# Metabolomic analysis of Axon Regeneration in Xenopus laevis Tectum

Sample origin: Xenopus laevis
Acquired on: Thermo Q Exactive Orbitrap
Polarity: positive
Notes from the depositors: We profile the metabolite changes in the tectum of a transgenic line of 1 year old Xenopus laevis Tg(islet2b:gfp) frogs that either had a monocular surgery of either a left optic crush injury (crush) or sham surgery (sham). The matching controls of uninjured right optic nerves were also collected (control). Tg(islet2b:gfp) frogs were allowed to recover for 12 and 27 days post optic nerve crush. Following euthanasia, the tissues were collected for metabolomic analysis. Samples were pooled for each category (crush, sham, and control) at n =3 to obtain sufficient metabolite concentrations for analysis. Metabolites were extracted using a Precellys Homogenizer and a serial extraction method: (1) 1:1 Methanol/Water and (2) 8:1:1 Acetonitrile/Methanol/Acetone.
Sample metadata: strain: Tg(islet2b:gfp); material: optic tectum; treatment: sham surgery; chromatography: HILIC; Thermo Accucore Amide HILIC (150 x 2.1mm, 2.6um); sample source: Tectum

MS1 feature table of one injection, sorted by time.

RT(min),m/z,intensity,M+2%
2.33,296.2422,2.0e5,-
2.33,449.3474,2.0e5,-
2.33,244.1901,1.9e5,-
2.33,400.3044,1.9e5,-
2.33,181.1332,1.9e5,-
2.33,106.0864,1.9e5,-
2.33,268.2109,1.9e5,-
2.33,155.1539,1.9e5,-
2.33,240.9663,1.8e5,-
2.33,340.3564,1.8e5,-
2.33,117.1023,1.8e5,-
2.33,336.2360,1.8e5,-
2.33,414.2142,1.8e5,-
2.33,387.0861,1.8e5,-
2.33,303.1407,1.7e5,-
2.33,155.1176,1.7e5,-
2.33,148.0964,1.7e5,-
2.33,162.1274,1.7e5,-
2.33,460.3102,1.7e5,-
2.33,165.1383,1.7e5,-
2.33,141.1019,1.7e5,-
2.33,123.0552,1.7e5,-
2.33,128.1433,1.6e5,-
2.33,283.1743,1.6e5,-
2.33,280.1901,1.6e5,-
2.33,438.3776,1.6e5,-
2.33,222.1694,1.5e5,-
2.33,512.4140,1.5e5,-
2.33,145.1333,1.5e5,-
2.33,252.1434,1.5e5,-
2.33,176.1429,1.5e5,-
2.33,428.3355,1.5e5,-
2.33,226.9508,1.4e5,-
2.33,673.3389,1.4e5,-
2.33,354.4084,1.4e5,-
2.33,347.1666,1.4e5,-
2.33,485.2440,1.3e5,-
2.33,713.4422,1.3e5,-
2.33,169.1331,1.3e5,-
2.33,495.0891,1.3e5,-
2.33,556.4400,1.3e5,-
2.33,614.4816,1.2e5,-
2.33,193.1332,1.2e5,-
2.33,462.2965,1.2e5,-
2.40,146.1171,1.2e6,-
2.40,79.9901,1.1e6,-
2.40,88.1124,1.0e6,-
2.40,300.3250,9.7e5,-
2.40,282.3145,6.5e5,-
2.40,217.1039,4.8e5,-
2.40,177.0878,4.5e5,-
2.40,365.1558,3.4e5,-
2.40,553.3115,3.3e5,-
2.40,87.0920,3.2e5,-
2.40,205.0787,2.8e5,-
2.40,641.3638,2.7e5,-
2.40,95.0606,2.7e5,-
2.40,203.1749,2.5e5,-
2.40,374.3404,2.5e5,-
2.40,296.2936,2.4e5,-
2.40,240.1797,2.4e5,-
2.40,320.2881,2.4e5,-
2.40,444.3303,2.4e5,-
2.40,597.3377,2.4e5,-
2.40,409.1818,2.3e5,-
2.40,280.0957,2.1e5,-
2.40,81.0451,2.0e5,-
2.40,212.1486,2.0e5,-
2.40,483.2465,1.9e5,-
2.40,348.3247,1.8e5,-
2.40,497.2341,1.8e5,-
2.40,270.2782,1.6e5,-
2.40,132.0029,1.5e5,-
2.40,91.8624,1.2e5,-
2.40,119.1178,1.2e5,-
2.44,789.4827,1.0e5,-
2.51,87.7178,8.4e4,-
2.52,284.2057,3.7e5,-
2.54,87.7186,1.2e5,-
2.59,372.2580,1.2e6,-
2.59,354.4083,1.2e6,-
2.59,129.1385,1.2e6,-
2.59,200.2004,1.2e6,-
2.59,449.2860,1.2e6,-
2.59,581.3644,1.2e6,-
2.59,178.0719,1.2e6,-
2.59,481.2606,1.1e6,-
2.59,119.0854,1.1e6,-
2.59,393.2848,1.1e6,-
2.59,388.3926,1.1e6,-
2.59,239.1482,1.1e6,-
2.59,729.4167,1.1e6,-
2.59,465.2601,1.1e6,-
2.59,188.1641,1.1e6,-
2.59,478.2917,1.1e6,-
2.59,742.4481,1.1e6,-
2.59,97.0763,1.1e6,-
2.59,156.0418,1.1e6,-
2.59,272.2939,1.1e6,-
2.59,499.2210,1.1e6,-
2.59,155.1175,1.1e6,-
2.59,255.1560,1.1e6,-
2.59,330.1989,1.1e6,-
2.59,71.0820,1.1e6,-
2.59,144.1380,1.0e6,-
2.59,371.0913,1.0e6,-
2.59,202.1797,1.0e6,-
2.59,483.2471,1.0e6,-
2.59,752.5135,1.0e6,-
2.59,240.9665,1.0e6,-
2.59,193.1331,1.0e6,-
2.59,254.2834,9.8e5,-
2.59,296.2424,9.7e5,-
2.59,303.1195,9.7e5,-
2.59,374.2614,9.7e5,-
2.59,195.0985,9.7e5,-
2.59,414.1466,9.7e5,-
2.59,786.4743,9.7e5,-
2.59,222.1694,9.6e5,-
2.59,122.0964,9.5e5,-
2.59,310.2213,9.5e5,-
2.59,425.2860,9.3e5,-
2.59,174.1485,9.3e5,-
2.59,140.0679,9.1e5,-
2.59,81.9883,9.1e5,-
2.59,763.3777,9.0e5,-
2.59,585.2870,9.0e5,-
2.59,242.2471,8.9e5,-
2.59,165.1383,8.7e5,-
2.59,328.3199,8.6e5,-
2.59,301.0743,8.6e5,-
2.59,405.2598,8.5e5,-
2.59,472.3620,8.5e5,-
2.59,356.3150,8.4e5,-
2.59,421.3161,8.1e5,-
2.59,159.1125,8.1e5,-
2.59,608.3833,8.0e5,-
2.59,625.3907,7.9e5,-
2.59,226.9509,7.9e5,-
2.59,230.2472,7.9e5,-
2.59,181.1330,7.8e5,-
2.59,376.3564,7.8e5,-
2.59,91.0536,7.6e5,-
2.59,155.1539,7.5e5,-
2.59,148.0965,7.5e5,-
2.59,288.2888,7.5e5,-
2.59,414.3354,7.4e5,-
2.59,176.1429,7.4e5,-
2.59,276.2682,7.3e5,-
2.59,525.2866,7.3e5,-
2.59,571.2994,7.2e5,-
2.59,141.1019,7.2e5,-
2.59,340.3564,7.2e5,-
2.59,400.3045,7.2e5,-
2.59,334.2861,7.1e5,-
2.59,108.0809,7.1e5,-
2.59,796.5393,7.0e5,-
2.59,268.2109,6.9e5,-
2.59,126.1275,6.9e5,-
2.59,340.2572,6.7e5,-
2.59,336.2734,6.7e5,-
2.59,516.3881,6.7e5,-
2.59,362.3043,6.7e5,-
2.59,773.4433,6.6e5,-
2.59,101.1076,6.6e5,-
2.59,121.0162,6.5e5,-
2.59,134.0961,6.5e5,-
2.59,87.0921,6.4e5,-
2.59,115.1230,6.4e5,-
2.59,169.1331,6.4e5,-
2.59,162.1273,6.3e5,-
2.59,250.2007,6.2e5,-
2.59,289.1403,6.2e5,-
2.59,495.0891,6.1e5,-
2.59,90.0917,6.1e5,-
2.59,405.0522,6.1e5,-
2.59,342.2628,6.0e5,-
2.59,283.1743,6.0e5,-
2.59,212.2003,5.8e5,-
2.59,210.1348,5.7e5,-
2.59,615.3255,5.7e5,-
2.59,280.1902,5.7e5,-
2.59,303.1408,5.7e5,-
2.59,696.4364,5.6e5,-
2.59,387.0861,5.6e5,-
2.59,652.4098,5.6e5,-
2.59,252.1434,5.5e5,-
2.59,82.0530,5.4e5,-
2.59,669.4166,5.4e5,-
2.59,482.4038,5.3e5,-
2.59,389.2497,5.2e5,-
2.59,390.3355,4.9e5,-
2.59,424.3620,4.9e5,-
2.59,416.2842,4.9e5,-
2.59,550.3492,4.9e5,-
2.59,294.2787,4.8e5,-
2.59,659.3517,4.8e5,-
2.59,468.3884,4.7e5,-
2.59,213.2320,4.7e5,-
2.59,434.2657,4.7e5,-
2.59,342.1005,4.6e5,-
2.59,394.3223,4.6e5,-
2.59,629.3134,4.6e5,-
2.59,209.2008,4.5e5,-
2.59,176.1388,4.4e5,-
2.59,569.3129,4.2e5,-
2.59,506.3234,4.1e5,-
2.59,240.2680,4.0e5,-
2.59,713.4422,4.0e5,-
2.59,439.2209,3.9e5,-
2.59,479.0941,3.9e5,-
2.59,526.4300,3.9e5,-
2.59,480.2886,3.8e5,-
2.59,173.1069,3.8e5,-
2.59,599.3886,3.7e5,-
2.59,372.2423,3.7e5,-
2.59,560.4140,3.7e5,-
2.65,460.3099,1.9e5,-
2.65,570.4553,1.6e5,-
2.65,363.2497,1.3e5,-
2.65,106.0864,1.1e5,-
2.65,622.4412,9.4e4,-
2.72,272.0996,1.0e6,-
2.72,146.0185,7.0e5,-
2.72,195.0984,6.7e5,-
2.72,273.0836,6.3e5,-
2.72,240.1800,5.2e5,-
2.72,177.0879,4.3e5,-
2.72,240.9664,3.7e5,-
2.72,236.1501,3.6e5,-
2.72,173.0781,3.3e5,-
2.72,608.3835,3.2e5,-
2.72,340.3565,2.8e5,-
2.72,268.2109,2.8e5,-
2.72,786.4743,2.6e5,-
2.72,250.2006,2.5e5,-
2.72,372.2581,2.5e5,-
2.72,652.4098,2.3e5,-
2.72,599.3884,2.3e5,-
2.72,176.9994,1.9e5,-
2.72,428.3360,1.6e5,-
2.72,740.4616,1.6e5,-
2.72,240.2678,1.4e5,-
2.72,840.5642,1.3e5,-
2.72,480.2884,1.2e5,-
2.72,774.5403,1.2e5,-
2.72,506.3226,1.2e5,-
2.72,775.5435,1.1e5,-
2.72,358.2265,1.1e5,-
2.73,277.1042,1.3e6,-
2.73,553.3122,1.2e6,-
2.73,324.1502,1.2e6,-
2.73,374.3407,1.2e6,-
2.73,610.3700,1.2e6,28
2.73,282.1904,1.2e6,-
2.73,566.3440,1.2e6,26
2.73,119.1179,1.2e6,-
2.73,453.2085,1.2e6,-
2.73,271.2737,1.1e6,-
2.73,69.0453,1.1e6,-
2.73,340.3201,1.1e6,-
2.73,708.4874,1.1e6,-
2.73,664.4613,1.0e6,-
2.73,91.0545,1.0e6,-
2.73,366.2912,1.0e6,39
2.73,285.2894,1.0e6,-
2.73,654.3962,1.0e6,25
2.73,123.0791,1.0e6,-
2.73,196.2056,9.9e5,-
2.73,631.2994,9.8e5,34
2.73,299.3051,9.8e5,-
2.73,497.2345,9.7e5,-
2.73,127.1229,9.7e5,-
2.73,313.1977,9.7e5,-
2.73,340.3929,9.6e5,-
2.73,195.1488,9.5e5,-
2.73,132.0030,9.4e5,-
2.73,393.2083,9.2e5,-
2.73,587.2733,9.2e5,-
2.73,520.3314,9.1e5,-
2.73,212.1487,9.0e5,-
2.73,330.3146,8.9e5,-
2.73,195.1223,8.6e5,-
2.73,338.2599,8.3e5,28
2.73,509.2863,8.3e5,-
2.73,493.3122,7.9e5,-
2.73,685.3907,7.9e5,-
2.73,215.1249,7.7e5,-
2.73,258.2784,7.7e5,-
2.73,331.2082,7.5e5,-
2.73,444.3307,7.5e5,-
2.73,368.3513,7.4e5,-
2.73,522.3180,7.3e5,35
2.73,543.2472,7.3e5,-
2.73,302.2835,7.2e5,-
2.73,158.1536,7.1e5,-
2.73,537.3385,7.1e5,-
2.73,160.1329,6.9e5,-
2.73,121.9744,6.9e5,-
2.73,675.3255,6.8e5,38
2.73,288.2888,6.8e5,-
2.73,254.2836,6.8e5,-
2.73,251.1847,6.7e5,-
2.73,155.1442,6.6e5,-
2.73,698.4225,6.6e5,32
2.73,208.1174,6.6e5,-
2.73,114.1278,6.5e5,-
2.73,210.1347,6.5e5,-
2.73,564.3575,6.3e5,-
2.73,308.2423,6.3e5,-
2.73,719.3516,6.3e5,-
2.73,303.1196,6.2e5,-
2.73,328.2320,6.2e5,-
2.73,144.9819,6.2e5,-
2.73,188.1641,6.1e5,-
2.73,527.2733,6.1e5,-
2.73,374.2614,6.1e5,-
2.73,129.1385,6.0e5,-
2.73,330.1990,6.0e5,-
2.73,272.2940,6.0e5,-
2.73,228.2317,6.0e5,-
2.73,388.3927,5.9e5,-
2.73,172.1692,5.9e5,-
2.73,186.1849,5.9e5,-
2.73,437.2347,5.7e5,-
2.73,541.2607,5.5e5,-
2.73,97.0763,5.5e5,-
2.73,354.4084,5.5e5,-
2.73,729.4168,5.5e5,-
2.73,336.2362,5.4e5,-
2.73,388.2409,5.4e5,-
2.73,239.1483,5.3e5,-
2.73,90.9770,5.2e5,-
2.73,371.0913,5.2e5,-
2.73,280.2993,5.2e5,-
2.73,414.3355,5.2e5,-
2.73,359.2216,5.1e5,-
2.73,478.2917,5.0e5,-
2.73,101.1076,5.0e5,-
2.73,144.1381,5.0e5,-
2.73,138.0426,5.0e5,-
2.73,155.1175,4.9e5,-
2.73,202.1797,4.9e5,-
2.73,200.2368,4.9e5,-
2.73,581.3646,4.8e5,-
2.73,71.0820,4.7e5,-
2.73,483.2471,4.7e5,-
2.73,193.1332,4.6e5,-
2.73,449.2862,4.6e5,-
2.73,122.0964,4.6e5,-
2.73,465.2602,4.6e5,-
2.73,334.2862,4.6e5,-
2.73,150.1275,4.5e5,-
2.73,140.0679,4.5e5,-
2.73,255.1560,4.5e5,-
2.73,174.1486,4.4e5,-
2.73,752.5137,4.4e5,-
2.73,242.2472,4.3e5,-
2.73,481.2608,4.3e5,-
2.73,362.2468,4.3e5,-
2.73,376.3563,4.2e5,-
2.73,180.0586,4.1e5,-
2.73,119.0854,4.1e5,-
2.73,133.0759,4.0e5,-
2.73,214.2161,4.0e5,-
2.73,81.9883,4.0e5,-
2.73,472.3619,3.9e5,-
2.73,585.2867,3.9e5,-
2.73,328.3200,3.9e5,-
2.73,387.0862,3.9e5,-
2.73,773.4430,3.8e5,-
2.73,742.4485,3.8e5,36
2.73,615.3256,3.7e5,-
2.73,252.1435,3.7e5,-
2.73,310.2214,3.6e5,-
2.73,148.0965,3.6e5,-
2.73,193.1809,3.6e5,-
2.73,126.1276,3.5e5,-
2.73,286.3097,3.5e5,-
2.73,146.9800,3.5e5,-
2.73,499.2210,3.4e5,-
2.73,198.0973,3.3e5,-
2.73,362.3042,3.3e5,-
2.73,117.1023,3.3e5,-
2.73,200.2004,3.3e5,-
2.73,165.1383,3.3e5,-
2.73,356.3150,3.3e5,-
2.73,625.3907,3.2e5,-
2.73,836.5201,3.2e5,-
2.73,763.3780,3.2e5,-
2.73,156.0418,3.1e5,-
2.73,390.3356,3.1e5,-
2.73,162.1273,3.1e5,-
2.73,796.5399,3.1e5,-
2.73,91.0536,3.1e5,-
2.73,141.1019,3.0e5,-
2.73,525.2868,3.0e5,-
2.73,169.1332,3.0e5,-
2.73,545.2441,3.0e5,-
2.73,296.2425,3.0e5,-
